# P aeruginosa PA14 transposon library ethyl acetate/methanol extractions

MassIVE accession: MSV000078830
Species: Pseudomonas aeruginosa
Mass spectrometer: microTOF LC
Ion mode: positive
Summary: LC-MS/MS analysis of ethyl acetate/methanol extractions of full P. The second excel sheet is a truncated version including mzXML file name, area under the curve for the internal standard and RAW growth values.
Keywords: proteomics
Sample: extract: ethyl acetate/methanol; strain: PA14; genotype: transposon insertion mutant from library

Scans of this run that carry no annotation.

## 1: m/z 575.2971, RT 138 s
120.0791[0.569],
195.1144[0.135],
216.1043[0.170],
217.1345[0.726],
226.1190[0.307],
245.1293[0.824],
331.1580[0.625],
428.2118[1.000],
429.2208[0.291],
447.2629[0.295]

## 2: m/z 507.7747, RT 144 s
147.0866[0.229],
208.1092[0.221],
217.1184[1.000],
218.1131[0.288],
266.1238[0.536],
314.1718[0.506],
315.1768[0.311],
363.1801[0.352],
446.2262[0.311],
473.2307[0.232]

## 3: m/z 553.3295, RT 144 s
125.0734[0.182],
147.0711[0.182],
211.1431[0.528],
212.1072[0.311],
229.1535[0.968],
230.1475[0.566],
244.1316[1.000],
245.1133[0.252],
309.1426[0.214],
440.2453[0.258]

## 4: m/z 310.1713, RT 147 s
70.0670[0.196],
84.0813[0.142],
104.0507[0.176],
120.0783[0.570],
147.1144[0.344],
217.1295[0.448],
226.1503[0.182],
244.1666[1.000],
245.1604[0.158],
300.1689[0.140]

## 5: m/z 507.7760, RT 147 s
181.1001[0.602],
191.0775[0.685],
208.1068[0.396],
217.1196[1.000],
227.1128[0.301],
237.1187[0.526],
266.1280[0.610],
314.1737[0.855],
363.1786[0.437],
474.2111[0.404]

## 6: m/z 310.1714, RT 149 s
70.0636[0.245],
84.0803[0.110],
120.0815[0.304],
130.0859[0.277],
147.1132[0.482],
153.1028[0.133],
217.1321[0.450],
226.1551[0.142],
244.1682[1.000],
245.1687[0.126]

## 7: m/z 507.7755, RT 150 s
155.0906[0.168],
191.0768[0.236],
213.1226[0.177],
217.1202[1.000],
237.1219[0.149],
266.1258[0.320],
314.1712[0.478],
328.1772[0.329],
345.1697[0.193],
474.2061[0.273]

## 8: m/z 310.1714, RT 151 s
70.0646[0.398],
84.0811[0.169],
104.0508[0.188],
120.0797[0.401],
130.0879[0.173],
147.1113[0.569],
217.1333[0.488],
226.1542[0.223],
244.1675[1.000],
300.1703[0.119]

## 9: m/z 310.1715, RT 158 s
70.0640[0.270],
84.0794[0.171],
104.0529[0.252],
120.0796[0.291],
130.0867[0.307],
147.1118[0.340],
217.1333[0.670],
244.1668[1.000],
300.1748[0.134],
301.1720[0.139]

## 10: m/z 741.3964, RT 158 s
155.0818[0.444],
183.1470[0.310],
230.1117[1.000],
252.1311[0.187],
337.2225[0.262],
365.2146[0.547],
484.2908[0.566],
512.2854[0.723],
513.2913[0.191],
741.3881[0.612]

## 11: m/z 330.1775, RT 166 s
70.0652[0.448],
120.0775[0.337],
138.0915[0.190],
141.1012[0.589],
169.0969[1.000],
183.1119[0.159],
217.1363[0.509],
245.1263[0.319],
270.1590[0.249],
298.1552[0.503]

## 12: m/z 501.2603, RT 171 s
183.0922[0.299],
183.1482[0.175],
184.0759[0.366],
188.0676[0.277],
229.0990[1.000],
230.1122[0.770],
240.1738[0.177],
245.1287[0.244],
252.1308[0.235],
365.2296[0.177]

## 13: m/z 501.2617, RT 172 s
136.0768[0.146],
155.0820[0.184],
183.1466[0.252],
213.0852[0.266],
217.1324[0.196],
230.1135[1.000],
233.1294[0.203],
261.1227[0.164],
337.2205[0.250],
365.2188[0.187]

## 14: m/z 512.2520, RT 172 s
70.0641[0.280],
119.0516[0.252],
120.0846[0.224],
136.0758[0.712],
155.0829[0.216],
217.1345[1.000],
230.1112[0.500],
252.0934[0.272],
359.2090[0.384],
502.2349[0.216]

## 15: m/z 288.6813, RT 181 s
70.0657[0.271],
71.0669[0.156],
86.0960[0.263],
110.0707[1.000],
178.1342[0.507],
179.1364[0.126],
223.1538[0.625],
251.1573[0.121],
252.1602[0.107],
286.1852[0.166]

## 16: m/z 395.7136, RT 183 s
70.0651[0.504],
120.0776[0.436],
136.0765[0.244],
155.0790[0.374],
217.1354[1.000],
229.1553[0.470],
233.1278[0.334],
234.1376[0.176],
245.1286[0.272],
302.1453[0.221]

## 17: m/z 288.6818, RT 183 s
84.0793[0.109],
95.0590[0.123],
110.0703[1.000],
111.0753[0.150],
116.0700[0.136],
178.1327[0.346],
179.1381[0.181],
223.1553[0.333],
251.1510[0.181],
286.1759[0.100]

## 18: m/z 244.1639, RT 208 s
154.0631[0.181],
159.0661[1.000],
172.0826[0.330],
184.0685[0.154],
185.0722[0.170],
186.0858[0.356],
199.0901[0.160],
212.1124[0.165],
216.1042[0.303],
242.1597[0.277]

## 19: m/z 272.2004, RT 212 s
107.0811[0.078],
110.0697[0.092],
159.0672[0.243],
172.0804[0.167],
175.0662[0.089],
184.0763[0.410],
185.0866[0.103],
186.0921[0.094],
270.1855[0.259],
272.1989[1.000]

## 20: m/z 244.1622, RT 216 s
156.0791[0.157],
159.0678[1.000],
160.0753[0.190],
162.0599[0.160],
172.0739[0.455],
173.0818[0.160],
174.0727[0.261],
175.0613[0.295],
184.0760[0.504],
242.1561[0.235]

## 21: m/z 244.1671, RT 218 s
146.0567[0.106],
159.0654[0.810],
160.0718[0.082],
172.0780[0.247],
173.0771[0.085],
175.0624[0.221],
184.0711[0.421],
186.0537[0.167],
242.1504[0.221],
244.1683[1.000]

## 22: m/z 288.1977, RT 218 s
159.0659[1.000],
160.0751[0.584],
174.0556[0.528],
184.0715[0.460],
188.0714[0.398],
198.0937[0.404],
199.0986[0.373],
270.1844[0.851],
271.1866[0.392],
286.1801[0.801]

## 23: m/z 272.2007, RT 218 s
159.0671[0.504],
172.0745[0.172],
173.0731[0.126],
175.0626[0.076],
184.0757[0.615],
185.0791[0.170],
186.0896[0.139],
188.0733[0.098],
270.1836[0.506],
272.2005[1.000]

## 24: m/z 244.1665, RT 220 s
118.0604[0.079],
147.0680[0.061],
159.0670[0.299],
172.0759[0.145],
175.0622[0.091],
184.0735[0.101],
185.0838[0.084],
186.0585[0.123],
242.1526[0.197],
244.1691[1.000]

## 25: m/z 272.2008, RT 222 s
158.0736[0.039],
159.0658[0.215],
160.0778[0.040],
172.0744[0.227],
175.0621[0.106],
184.0761[0.254],
185.0830[0.141],
186.0851[0.050],
270.1840[0.363],
272.2002[1.000]

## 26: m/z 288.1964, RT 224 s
159.0697[0.243],
172.0800[0.130],
175.0624[0.223],
184.0761[0.158],
186.0845[0.298],
198.0875[0.194],
226.1221[0.192],
270.1850[0.399],
286.1801[0.395],
288.1960[1.000]

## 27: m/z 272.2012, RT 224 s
158.0603[0.110],
159.0684[0.400],
160.0715[0.136],
172.0770[0.322],
175.0623[0.169],
184.0758[0.371],
185.0838[0.354],
186.0919[0.148],
270.1848[0.525],
272.2025[1.000]

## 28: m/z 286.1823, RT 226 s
158.0622[0.150],
159.0658[0.723],
160.0734[0.139],
172.0773[0.313],
175.0638[0.235],
184.0729[0.441],
188.0691[0.260],
198.0886[0.237],
270.1881[0.273],
286.1781[1.000]

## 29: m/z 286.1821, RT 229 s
158.0575[0.213],
159.0700[0.493],
162.0560[0.213],
172.0803[0.285],
175.0614[0.418],
184.0768[0.629],
198.0938[0.393],
226.1185[0.249],
270.1856[0.465],
286.1808[1.000]

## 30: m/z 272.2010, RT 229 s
159.0679[0.332],
160.0710[0.100],
172.0749[0.258],
173.0818[0.077],
176.0630[0.059],
184.0752[0.370],
185.0832[0.304],
186.0927[0.082],
270.1862[0.564],
272.2006[1.000]

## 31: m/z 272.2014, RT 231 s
159.0682[0.351],
160.0713[0.154],
168.0786[0.057],
172.0724[0.136],
173.0845[0.040],
184.0765[0.185],
185.0813[0.222],
198.1010[0.054],
270.1851[0.365],
272.2008[1.000]

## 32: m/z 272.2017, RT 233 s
159.0680[0.450],
160.0725[0.043],
172.0728[0.196],
173.0832[0.049],
184.0752[0.280],
185.0819[0.226],
186.0867[0.065],
198.0928[0.042],
270.1838[0.414],
272.2015[1.000]

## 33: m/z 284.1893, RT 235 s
146.0601[0.409],
159.0712[0.396],
172.0781[0.356],
174.0575[0.604],
183.0747[0.879],
184.0765[0.503],
185.0843[0.403],
186.0544[0.658],
198.0897[1.000],
240.1342[0.396]

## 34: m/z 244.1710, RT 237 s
159.0674[0.746],
160.0731[0.115],
168.0799[0.077],
172.0756[0.270],
175.0619[0.087],
184.0761[0.265],
185.0806[0.189],
186.0854[0.112],
242.1515[0.301],
244.1702[1.000]

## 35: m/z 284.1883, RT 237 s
158.0615[0.527],
159.0683[0.485],
162.0560[0.436],
172.0745[0.400],
174.0540[0.588],
183.0696[0.394],
184.0731[1.000],
198.0872[0.818],
199.0949[0.406],
212.1092[0.315]

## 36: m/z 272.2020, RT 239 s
159.0681[0.285],
160.0738[0.060],
168.0794[0.055],
172.0767[0.234],
175.0615[0.052],
184.0752[0.251],
185.0820[0.166],
198.0910[0.050],
270.1857[0.296],
272.2010[1.000]

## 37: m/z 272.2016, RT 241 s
159.0675[0.272],
160.0716[0.044],
162.0503[0.041],
168.0790[0.054],
172.0752[0.287],
184.0745[0.236],
185.0820[0.213],
186.0876[0.050],
270.1850[0.422],
272.2010[1.000]

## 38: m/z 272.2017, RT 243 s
159.0686[0.374],
172.0757[0.174],
173.0844[0.065],
175.0613[0.063],
184.0745[0.247],
185.0834[0.159],
186.0856[0.060],
198.0938[0.058],
270.1846[0.536],
272.2010[1.000]

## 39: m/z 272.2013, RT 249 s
146.0597[0.046],
159.0679[0.289],
160.0739[0.050],
168.0777[0.066],
172.0757[0.164],
184.0757[0.272],
185.0802[0.129],
186.0869[0.080],
270.1846[0.308],
272.2011[1.000]

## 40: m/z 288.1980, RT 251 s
158.0629[0.054],
159.0683[0.252],
162.0530[0.085],
172.0773[0.087],
175.0615[0.187],
184.0751[0.081],
186.0874[0.065],
198.0925[0.099],
286.1804[0.264],
288.1964[1.000]

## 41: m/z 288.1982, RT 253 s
158.0592[0.062],
159.0681[0.318],
160.0704[0.067],
162.0559[0.081],
172.0744[0.113],
175.0604[0.200],
184.0749[0.111],
198.0949[0.095],
286.1815[0.236],
288.1960[1.000]

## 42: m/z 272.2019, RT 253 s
159.0672[0.321],
160.0713[0.079],
172.0739[0.175],
173.0805[0.041],
175.0625[0.042],
184.0750[0.268],
185.0816[0.175],
186.0887[0.067],
270.1856[0.354],
272.2008[1.000]

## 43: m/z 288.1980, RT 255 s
158.0605[0.079],
159.0684[0.290],
160.0712[0.079],
162.0556[0.105],
175.0621[0.149],
184.0757[0.105],
186.0815[0.085],
198.0911[0.134],
286.1830[0.316],
288.1969[1.000]

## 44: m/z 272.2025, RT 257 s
159.0676[0.308],
160.0708[0.061],
168.0801[0.054],
172.0763[0.267],
173.0797[0.041],
184.0755[0.349],
185.0821[0.195],
186.0889[0.114],
270.1850[0.331],
272.2015[1.000]

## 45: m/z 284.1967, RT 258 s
158.0608[0.202],
159.0662[0.614],
162.0528[0.259],
172.0752[0.398],
175.0606[0.267],
183.0677[0.344],
184.0749[0.867],
185.0815[0.231],
198.0911[1.000],
240.1325[0.182]

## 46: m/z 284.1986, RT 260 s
159.0658[0.702],
160.0739[0.248],
172.0755[0.501],
183.0637[0.299],
184.0751[1.000],
185.0822[0.323],
186.0599[0.249],
198.0912[0.853],
212.1045[0.238],
284.1996[0.252]

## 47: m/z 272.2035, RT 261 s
159.0683[0.338],
160.0721[0.037],
172.0756[0.254],
173.0802[0.048],
175.0642[0.035],
184.0753[0.338],
185.0822[0.174],
186.0889[0.081],
270.1856[0.415],
272.2013[1.000]

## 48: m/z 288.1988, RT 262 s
146.0607[0.068],
159.0676[0.278],
162.0541[0.113],
172.0759[0.113],
175.0627[0.118],
184.0741[0.108],
186.0875[0.131],
198.0913[0.137],
286.1818[0.272],
288.1975[1.000]

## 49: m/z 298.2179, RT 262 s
159.0647[0.418],
160.0751[0.069],
172.0736[0.366],
173.0812[0.065],
184.0762[0.135],
186.0947[0.077],
198.1005[0.082],
210.0962[0.070],
296.1979[0.118],
298.2146[1.000]

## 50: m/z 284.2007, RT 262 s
146.0576[0.222],
158.0596[0.377],
159.0668[0.518],
172.0738[0.260],
174.0575[0.262],
183.0664[0.334],
184.0757[0.666],
185.0819[0.234],
186.0574[0.245],
198.0906[1.000]

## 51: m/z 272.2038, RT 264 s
159.0686[0.283],
160.0726[0.050],
168.0806[0.032],
172.0757[0.215],
173.0796[0.037],
184.0765[0.268],
185.0821[0.166],
186.0893[0.066],
270.1869[0.321],
272.2029[1.000]

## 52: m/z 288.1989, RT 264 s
159.0673[0.228],
162.0549[0.084],
172.0753[0.072],
175.0618[0.151],
184.0767[0.108],
185.0820[0.048],
186.0844[0.091],
198.0902[0.116],
286.1814[0.218],
288.1981[1.000]

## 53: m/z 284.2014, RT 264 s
158.0618[0.189],
159.0692[0.475],
172.0746[0.204],
175.0622[0.271],
183.0679[0.332],
184.0766[0.441],
186.0579[0.348],
198.0905[1.000],
226.1233[0.221],
284.2010[0.220]

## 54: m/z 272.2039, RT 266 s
159.0686[0.321],
160.0736[0.047],
168.0809[0.047],
172.0760[0.189],
173.0814[0.047],
184.0755[0.291],
185.0823[0.149],
186.0901[0.055],
270.1869[0.372],
272.2021[1.000]

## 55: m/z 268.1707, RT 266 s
159.0676[0.255],
160.0711[0.048],
168.0807[0.110],
172.0761[0.173],
184.0759[1.000],
185.0829[0.468],
186.0896[0.125],
198.0907[0.117]

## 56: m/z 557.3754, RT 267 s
186.1236[0.068],
270.1876[1.000],
271.1943[0.092],
272.2025[0.692],
273.2090[0.121],
286.1801[0.380],
287.1797[0.107],
288.1973[0.660],
289.1951[0.104],
531.6617[0.057]

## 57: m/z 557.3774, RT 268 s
233.0945[0.041],
270.1857[1.000],
271.1894[0.091],
272.1990[0.557],
273.2045[0.072],
284.2022[0.046],
286.1822[0.367],
287.1796[0.063],
288.1974[0.486],
289.2068[0.048]

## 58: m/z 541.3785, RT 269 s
186.0983[0.043],
198.0836[0.049],
270.1835[1.000],
271.1889[0.221],
272.2002[0.893],
273.2044[0.147],
451.9730[0.042]

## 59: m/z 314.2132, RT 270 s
158.0584[0.437],
159.0670[1.000],
172.0750[0.556],
173.0755[0.483],
174.0540[0.649],
175.0619[0.490],
183.0668[0.437],
184.0717[0.523],
211.0955[0.444],
212.1032[0.470]

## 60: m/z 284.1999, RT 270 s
159.0675[0.670],
162.0555[0.423],
172.0749[0.419],
174.0562[0.353],
175.0628[0.499],
183.0698[0.370],
184.0764[1.000],
186.0572[0.717],
188.0716[0.380],
198.0921[0.945]

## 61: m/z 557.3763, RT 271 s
198.0932[0.078],
270.1856[1.000],
271.1886[0.216],
272.2015[0.950],
273.2068[0.220],
286.1794[0.455],
287.1857[0.123],
288.1966[0.511],
289.2066[0.079],
299.2175[0.073]

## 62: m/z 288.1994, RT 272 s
158.0600[0.070],
159.0687[0.324],
162.0554[0.098],
172.0764[0.118],
175.0626[0.155],
184.0747[0.123],
186.0858[0.132],
198.0910[0.137],
286.1820[0.223],
288.1982[1.000]

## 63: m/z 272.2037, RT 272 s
159.0686[0.241],
160.0717[0.045],
172.0754[0.134],
173.0822[0.037],
175.0632[0.033],
184.0759[0.221],
185.0827[0.128],
186.0871[0.042],
270.1865[0.315],
272.2029[1.000]

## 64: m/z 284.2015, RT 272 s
158.0593[0.219],
159.0666[0.416],
172.0773[0.233],
175.0614[0.237],
183.0685[0.249],
184.0757[0.733],
185.0827[0.251],
186.0576[0.400],
198.0910[1.000],
212.1051[0.229]

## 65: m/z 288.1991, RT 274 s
158.0600[0.047],
159.0676[0.203],
162.0549[0.080],
172.0761[0.087],
175.0623[0.107],
184.0753[0.117],
186.0806[0.063],
198.0912[0.107],
286.1812[0.229],
288.1975[1.000]

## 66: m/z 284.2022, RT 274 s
159.0676[0.645],
160.0744[0.231],
172.0756[0.448],
175.0625[0.202],
183.0675[0.317],
184.0745[0.751],
186.0577[0.410],
198.0907[1.000],
240.1370[0.190],
284.2004[0.725]

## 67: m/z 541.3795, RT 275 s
185.0825[0.048],
270.1868[1.000],
271.1888[0.180],
272.1998[0.537],
273.2051[0.082]

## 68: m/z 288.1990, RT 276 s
159.0678[0.178],
162.0540[0.083],
172.0739[0.061],
175.0624[0.148],
183.0684[0.053],
184.0740[0.114],
188.0713[0.048],
198.0898[0.103],
286.1819[0.198],
288.1970[1.000]

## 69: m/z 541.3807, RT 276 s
270.1863[0.658],
271.1886[0.126],
272.2021[1.000],
273.2054[0.129]

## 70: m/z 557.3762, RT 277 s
270.1850[0.643],
271.1890[0.142],
272.2011[1.000],
273.2023[0.175],
284.2029[0.058],
285.2060[0.060],
286.1794[0.669],
287.1833[0.182],
288.1953[0.372],
289.1887[0.041]

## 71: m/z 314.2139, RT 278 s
158.0617[0.193],
159.0655[0.360],
172.0745[0.313],
175.0639[0.155],
184.0729[0.234],
188.0687[0.129],
198.0920[0.208],
199.0954[0.097],
216.1050[0.102],
314.2120[1.000]

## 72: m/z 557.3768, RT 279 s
159.0711[0.088],
270.1850[0.302],
271.1869[0.093],
272.1989[1.000],
273.2039[0.250],
284.1945[0.116],
286.1769[0.314],
287.1816[0.087],
288.1953[0.549],
289.1971[0.126]

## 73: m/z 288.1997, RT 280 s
159.0686[0.273],
160.0707[0.031],
162.0546[0.075],
172.0748[0.061],
175.0632[0.149],
176.0695[0.035],
186.0856[0.080],
188.0716[0.033],
286.1830[0.066],
288.1975[1.000]

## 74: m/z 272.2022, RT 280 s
159.0676[0.291],
160.0687[0.042],
168.0792[0.048],
172.0753[0.193],
175.0636[0.050],
184.0741[0.225],
185.0843[0.090],
186.0620[0.061],
270.1840[0.235],
272.1999[1.000]

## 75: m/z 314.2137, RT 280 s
159.0689[0.343],
162.0539[0.168],
172.0734[0.424],
175.0622[0.217],
184.0748[0.190],
185.0790[0.130],
188.0698[0.176],
198.0905[0.167],
202.0871[0.135],
314.2123[1.000]

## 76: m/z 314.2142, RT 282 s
159.0666[0.637],
160.0737[0.155],
162.0539[0.135],
172.0756[0.404],
175.0614[0.163],
184.0748[0.222],
186.0860[0.181],
198.0907[0.152],
202.0873[0.206],
314.2124[1.000]

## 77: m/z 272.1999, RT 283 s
159.0690[0.170],
160.0750[0.040],
172.0736[0.223],
173.0906[0.047],
175.0600[0.141],
184.0734[0.234],
185.0824[0.088],
186.0642[0.036],
270.1876[0.259],
272.1994[1.000]

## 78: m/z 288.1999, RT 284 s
158.0601[0.034],
159.0687[0.268],
160.0713[0.039],
162.0554[0.070],
172.0764[0.081],
175.0639[0.141],
186.0871[0.075],
188.0709[0.048],
286.1834[0.052],
288.1985[1.000]

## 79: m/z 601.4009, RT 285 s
184.0687[0.055],
188.0769[0.040],
214.1319[0.046],
288.1975[0.835],
289.2022[0.261],
291.2231[0.051],
312.1890[0.070],
314.2123[1.000],
315.2190[0.130],
456.3214[0.050]

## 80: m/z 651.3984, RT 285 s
83.0888[0.061],
85.0230[0.066],
135.1153[0.247],
153.0620[0.132],
153.1249[0.991],
171.1357[1.000],
239.0956[0.115],
257.0974[0.063],
275.1118[0.082],
293.1168[0.093]

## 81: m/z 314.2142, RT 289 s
158.0595[0.114],
159.0669[0.378],
160.0738[0.116],
172.0747[0.227],
175.0619[0.287],
184.0741[0.264],
188.0713[0.137],
198.0905[0.108],
296.2020[0.102],
314.2106[1.000]

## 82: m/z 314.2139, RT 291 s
158.0578[0.101],
159.0673[0.288],
160.0719[0.118],
162.0533[0.114],
172.0759[0.239],
175.0605[0.310],
184.0756[0.327],
188.0711[0.155],
216.1011[0.074],
314.2110[1.000]

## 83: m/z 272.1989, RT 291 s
145.0529[0.086],
159.0667[0.294],
172.0758[0.380],
175.0599[0.352],
184.0742[0.352],
186.0594[0.130],
202.0858[0.078],
215.1212[0.081],
270.1850[0.411],
272.2000[1.000]

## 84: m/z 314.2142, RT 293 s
146.0602[0.144],
158.0590[0.082],
159.0677[0.337],
172.0746[0.214],
174.0558[0.112],
175.0609[0.236],
184.0739[0.164],
188.0696[0.181],
198.0881[0.097],
314.2109[1.000]

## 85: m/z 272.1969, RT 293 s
159.0657[0.332],
168.0785[0.157],
172.0768[0.135],
175.0614[0.223],
184.0751[0.210],
185.0847[0.201],
186.0538[0.298],
214.0380[0.107],
270.1854[0.414],
272.2004[1.000]

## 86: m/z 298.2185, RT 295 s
159.0663[0.371],
168.0784[0.086],
172.0751[0.328],
173.0771[0.076],
184.0752[0.206],
185.0849[0.123],
186.0922[0.066],
198.0885[0.084],
296.1997[0.070],
298.2169[1.000]

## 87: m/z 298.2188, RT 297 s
159.0661[0.287],
168.0831[0.031],
172.0759[0.218],
173.0813[0.042],
184.0748[0.185],
185.0829[0.164],
186.0910[0.056],
198.0928[0.072],
296.2058[0.036],
298.2152[1.000]

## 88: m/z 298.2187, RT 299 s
159.0691[0.304],
160.0768[0.038],
168.0838[0.035],
172.0751[0.220],
173.0840[0.056],
184.0755[0.223],
185.0844[0.170],
186.0904[0.093],
198.0930[0.044],
298.2188[1.000]

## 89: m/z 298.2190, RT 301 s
159.0677[0.255],
160.0678[0.027],
172.0754[0.221],
184.0749[0.377],
185.0817[0.186],
186.0885[0.090],
198.0947[0.066],
211.0981[0.034],
296.2048[0.066],
298.2179[1.000]

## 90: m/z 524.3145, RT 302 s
116.9827[0.067],
135.1191[0.069],
169.0471[0.146],
170.9919[0.082],
171.1384[0.126],
187.0601[0.075],
211.1309[0.390],
270.1780[0.064],
357.1919[0.601],
381.2603[1.000]

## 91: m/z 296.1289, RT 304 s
159.0694[0.446],
160.0778[0.084],
168.0803[0.136],
172.0747[0.229],
183.0715[0.044],
184.0757[1.000],
185.0842[0.438],
186.0922[0.139],
198.0972[0.082],
210.0893[0.075]

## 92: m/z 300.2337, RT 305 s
159.0677[0.201],
160.0744[0.039],
172.0764[0.222],
173.0838[0.048],
175.0581[0.032],
184.0754[0.171],
185.0813[0.167],
186.0897[0.065],
298.2173[0.529],
300.2318[1.000]

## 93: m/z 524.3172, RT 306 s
153.1233[0.141],
169.0462[0.120],
187.0563[0.147],
211.1297[0.767],
239.1673[0.086],
263.1310[0.104],
315.1461[0.082],
357.1866[1.000],
381.2610[0.915],
483.2433[0.074]

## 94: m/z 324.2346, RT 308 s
159.0670[0.254],
160.0735[0.176],
172.0753[0.642],
173.0817[0.180],
180.0520[0.166],
184.0769[0.464],
185.0809[0.182],
190.0331[0.310],
198.0892[0.268],
324.2334[1.000]

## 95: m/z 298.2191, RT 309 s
159.0681[0.168],
168.0821[0.033],
172.0759[0.163],
173.0783[0.033],
184.0750[0.303],
185.0825[0.211],
186.0886[0.095],
198.0900[0.038],
199.0981[0.025],
298.2172[1.000]

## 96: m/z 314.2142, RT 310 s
146.0609[0.116],
159.0683[0.354],
172.0762[0.240],
175.0606[0.405],
184.0747[0.144],
188.0705[0.195],
198.0905[0.148],
202.0855[0.092],
312.2285[0.179],
314.2137[1.000]

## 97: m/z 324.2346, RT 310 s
159.0659[0.244],
168.0788[0.133],
172.0741[1.000],
180.0522[0.165],
184.0770[0.467],
185.0849[0.457],
190.0371[0.200],
198.0915[0.598],
199.0962[0.279],
324.2361[0.946]

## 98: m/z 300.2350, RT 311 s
159.0686[0.194],
168.0823[0.038],
172.0768[0.133],
173.0823[0.039],
184.0764[0.256],
185.0844[0.138],
186.0897[0.066],
198.0917[0.025],
298.2176[0.539],
300.2340[1.000]

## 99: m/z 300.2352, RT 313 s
159.0685[0.167],
160.0727[0.031],
168.0811[0.012],
172.0765[0.132],
173.0810[0.038],
184.0755[0.065],
185.0845[0.045],
186.0918[0.033],
298.2167[0.184],
300.2332[1.000]

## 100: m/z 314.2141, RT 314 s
159.0669[0.227],
162.0556[0.094],
172.0785[0.096],
175.0607[0.314],
184.0739[0.163],
186.0821[0.158],
188.0712[0.196],
198.0899[0.097],
312.1970[0.082],
314.2125[1.000]
